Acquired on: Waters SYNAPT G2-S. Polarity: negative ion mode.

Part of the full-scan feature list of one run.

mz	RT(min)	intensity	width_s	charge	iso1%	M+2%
377.193	2.55	6.1e2	8	-	-	-
707.113	2.55	5.6e2	4	-	-	-
355.136	2.55	4.4e2	8	-	-	-
415.192	2.55	3.9e2	9	-	-	-
595.122	2.57	3.4e3	5	1	33	-
449.104	2.57	1.2e3	8	-	-	-
407.186	2.57	9.8e2	7	-	-	-
669.193	2.57	9.2e2	6	-	-	-
404.164	2.57	5.8e2	7	-	-	-
332.115	2.60	3.6e3	5	1	15	-
294.097	2.60	2.4e3	4	-	-	-
590.274	2.60	2.0e3	22	1	31	-
419.188	2.60	1.8e3	5	-	-	-
230.139	2.60	1.0e3	4	-	-	-
367.010	2.60	9.1e2	20	-	-	-
139.039	2.60	8.0e2	23	-	-	-
445.168	2.60	7.0e2	8	-	-	-
593.140	2.60	5.8e2	11	-	-	-
178.026	2.60	5.6e2	15	-	-	-
461.196	2.60	2.8e2	10	-	-	-
457.167	2.60	2.1e2	5	-	-	-
317.121	2.61	3.3e3	6	1	19	-
337.147	2.61	1.6e3	7	-	-	-
681.121	2.61	1.4e3	6	1	27	-
417.082	2.61	7.3e2	7	-	-	-
511.048	2.61	7.0e2	19	-	-	-
331.136	2.61	6.0e2	9	-	-	-
227.092	2.61	5.6e2	4	-	-	-
209.080	2.61	5.4e2	8	-	-	-
269.137	2.61	5.4e2	16	-	-	-
341.084	2.61	4.1e2	11	-	-	-
133.029	2.61	3.7e2	8	-	-	-
301.052	2.61	3.3e2	15	-	-	-
626.134	2.61	2.8e2	19	-	-	-
179.055	2.61	2.7e2	7	-	-	-
461.104	2.63	2.9e3	6	1	29	-
253.050	2.63	2.8e3	3	-	-	-
107.050	2.63	2.5e3	3	-	-	-
151.039	2.63	2.4e3	4	-	-	-
387.090	2.63	1.5e3	5	-	-	-
264.088	2.63	1.5e3	7	-	-	-
211.060	2.63	9.0e2	18	-	-	-
254.103	2.63	6.7e2	9	-	-	-
287.054	2.63	6.5e2	21	-	-	-
134.037	2.63	5.0e2	17	-	-	-
404.197	2.63	3.8e2	4	-	-	-
407.979	2.63	3.3e2	7	-	-	-
177.055	2.63	3.1e2	19	-	-	-
230.012	2.63	3.0e2	18	-	-	-
652.115	2.63	2.7e2	11	-	-	-
262.985	2.63	2.4e2	8	-	-	-
498.195	2.65	2.2e3	3	-	-	-
309.098	2.65	2.2e3	7	-	-	-
269.044	2.65	1.2e3	4	-	-	-
225.075	2.65	1.1e3	3	-	-	-
473.103	2.65	1.1e3	7	-	-	-
477.098	2.65	1.0e3	5	-	-	-
199.096	2.65	9.7e2	12	-	-	-
358.194	2.65	9.1e2	3	-	-	-
343.136	2.65	8.7e2	8	-	-	-
263.021	2.65	4.3e2	7	-	-	-
229.016	2.65	4.0e2	23	-	-	-
153.092	2.65	4.0e2	13	-	-	-
331.173	2.65	3.3e2	7	-	-	-
432.188	2.65	3.0e2	12	-	-	-
377.137	2.65	2.4e2	8	-	-	-
213.112	2.65	2.3e2	11	-	-	-
419.130	2.67	2.4e3	4	1	18	-
565.113	2.67	2.0e3	6	1	25	-
141.055	2.67	1.4e3	3	-	-	-
695.175	2.67	5.5e2	9	-	-	-
149.060	2.67	5.1e2	11	-	-	-
244.992	2.67	3.1e2	13	-	-	-
325.090	2.68	3.8e3	3	-	-	-
215.092	2.68	3.8e3	4	-	-	-
665.163	2.68	3.5e3	5	1	29	-
333.152	2.68	2.7e3	4	1	19	-
171.102	2.68	1.9e3	4	-	-	-
245.138	2.68	1.5e3	6	-	-	-
181.087	2.68	1.2e3	5	-	-	-
283.116	2.68	4.0e2	19	-	-	-
461.234	2.68	4.0e2	7	-	-	-
679.253	2.68	3.1e2	4	-	-	-
510.038	2.68	2.8e2	11	-	-	-
129.055	2.70	3.9e3	4	-	-	-
365.081	2.70	2.9e3	4	1	13	-
404.189	2.70	2.4e3	5	-	-	-
379.194	2.70	1.7e3	6	-	-	-
609.174	2.70	1.4e3	4	-	-	-
273.169	2.70	1.4e3	5	-	-	-
187.096	2.70	1.2e3	7	-	-	-
369.113	2.70	8.5e2	5	-	-	-
435.126	2.70	5.0e2	7	-	-	-
493.092	2.70	4.4e2	5	-	-	-
229.180	2.70	4.4e2	7	-	-	-
621.103	2.70	4.0e2	13	-	-	-
324.053	2.70	3.1e2	8	-	-	-
173.009	2.70	2.3e2	9	-	-	-
661.100	2.70	2.2e2	5	-	-	-
477.172	2.72	1.4e3	6	-	-	-
